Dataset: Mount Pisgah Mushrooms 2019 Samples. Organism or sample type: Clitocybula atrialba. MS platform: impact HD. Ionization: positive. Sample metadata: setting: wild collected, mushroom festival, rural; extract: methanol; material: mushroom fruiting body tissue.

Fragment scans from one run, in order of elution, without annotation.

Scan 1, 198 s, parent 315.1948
# large (> 20 %)
105.0407 199.1035 241.1171 315.1947
# small (≤ 20 %)
79.0221 89.0110 95.0296 103.0242 106.0444 137.0456 144.0559 200.1074 211.1254 213.1206 242.1205 255.1699 259.1292 260.1322 297.1866 313.1827

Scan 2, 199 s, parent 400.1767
# large (> 20 %)
400.1766
# small (≤ 20 %)
105.0403 144.0543 147.0558 148.0576 161.0682 166.0250 181.9930 183.0536 218.0986 237.0677 238.0713 239.0992 253.0353 257.1108 258.1096 262.1653 271.0474 310.1396 311.1247 328.1515 329.1365 330.1389 331.1517 385.2386 398.2824

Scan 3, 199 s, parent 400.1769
# large (> 20 %)
398.2824 400.1770
# small (≤ 20 %)
96.0503 105.0417 112.0483 124.0498 144.0558 147.0553 161.0711 166.0246 185.0773 190.1029 194.1343 196.1496 197.1554 200.1441 211.1052 237.0681 238.1630 239.0989 244.1401 248.1460 257.1112 259.1250 262.1656 282.1928 286.1410 311.1247 328.1534 329.1369 330.1415 331.1485 362.2585 380.2700 385.2402 398.2358

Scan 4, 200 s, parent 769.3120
# large (> 20 %)
136.0502 162.0318 281.1357 282.0988 283.1017 325.1062 351.0876 369.0995
# small (≤ 20 %)
107.0201 119.0219 121.0373 134.0343 137.0538 163.0339 180.0427 219.0594 245.0412 252.0863 254.1034 280.0838 284.1045 295.0980 308.0798 309.0841 310.0955 311.0997 323.0909 326.1083 352.0918 359.1107 370.1013 385.1672 471.1508 489.1602 624.2320 769.3138

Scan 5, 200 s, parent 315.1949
# large (> 20 %)
105.0408 315.1951
# small (≤ 20 %)
79.0218 95.0295 103.0247 106.0442 137.0456 138.0489 144.0562 145.0600 151.0989 152.1047 155.0574 193.1135 194.1166 199.1037 200.1065 211.1253 241.1167 255.1700 259.1292 260.1323 297.1845 313.1833

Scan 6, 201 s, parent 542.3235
# large (> 20 %)
127.0060 185.0776 186.0844 498.3322 499.3357
# small (≤ 20 %)
125.9980 128.0091 129.0027 143.0028 145.0182 171.0002 184.0696 187.0823 188.0818 230.0786 281.1182 321.1512 403.2338 419.2291 421.2458 422.2486 437.2411 438.2443 439.2509 480.3196 496.3161 497.3192 500.3337 501.3336 540.3282 542.3245

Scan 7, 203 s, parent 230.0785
# large (> 20 %)
105.0406 127.0059
# small (≤ 20 %)
67.0072 68.0148 69.0218 77.0057 79.0214 83.0285 85.9734 94.0230 95.0202 99.9917 103.0248 105.0157 106.0439 128.0083 128.0430 129.0029 140.0441 143.0021 152.9875 171.0005 186.0852 187.0885

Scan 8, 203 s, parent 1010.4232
# large (> 20 %)
256.1136 1010.4227
# small (≤ 20 %)
129.0764 162.0327 212.0842 212.1169 230.1308 263.0892 282.0995 283.1073 310.0951 311.1104 325.1123 334.1637 415.1423 439.2148 452.1394 471.1502 472.1513 498.3302 526.1938 542.3256 543.2410 564.3064 566.2426 572.2021 573.2027 644.2954 672.3013 682.2854 683.2859 700.3008 701.3046 863.3636 864.3691 992.4044

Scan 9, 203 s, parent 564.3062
# large (> 20 %)
335.2094 461.2396 477.2352 478.2391
# small (≤ 20 %)
110.0412 136.0499 147.9827 148.9904 162.0337 163.9780 164.9876 184.0513 185.0798 186.0857 187.0706 192.9859 207.0608 235.1131 282.0997 317.1953 319.2118 325.1062 333.1962 336.2147 459.2266 462.2410 463.2431 475.2189 476.2212 479.2381 480.2421 505.2340 506.2317 520.3198 562.2911 564.3070

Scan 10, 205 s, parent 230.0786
# large (> 20 %)
99.9921 127.0065
# small (≤ 20 %)
69.0223 83.0279 85.9719 91.0231 93.0147 94.0195 94.0388 97.0009 103.0249 105.0412 110.0426 119.0589 128.9835 129.0058 143.0026 143.0401 146.0441 148.0624 159.0678 159.1251 164.0834 173.0325 186.0867

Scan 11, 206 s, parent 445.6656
# large (> 20 %)
107.0205 110.0428 136.0502 162.0322 239.0975 282.0989 319.1287 420.1811
# small (≤ 20 %)
91.0235 119.0217 134.0346 137.0535 147.0198 156.0537 163.0358 166.0391 167.0704 188.0137 195.0680 211.1008 219.0599 221.0848 222.0700 237.0819 240.0997 263.0874 265.0784 280.0834 283.1006 295.0954 301.1175 308.0793 320.1324 325.1067 351.0866 421.1847

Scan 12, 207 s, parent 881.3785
# large (> 20 %)
881.3774
# small (≤ 20 %)
84.0493 129.0760 136.0501 162.0323 205.1141 212.0845 212.1206 230.1326 256.1140 263.0884 282.0992 286.0945 310.0949 310.1637 325.1074 334.1664 351.0884 414.1960 437.1972 452.1401 471.1509 472.1550 515.2471 526.1949 572.2021 573.2043 672.3060 682.2888 700.2999 701.3034 735.3384 761.3179 762.3203 863.3643 864.3677
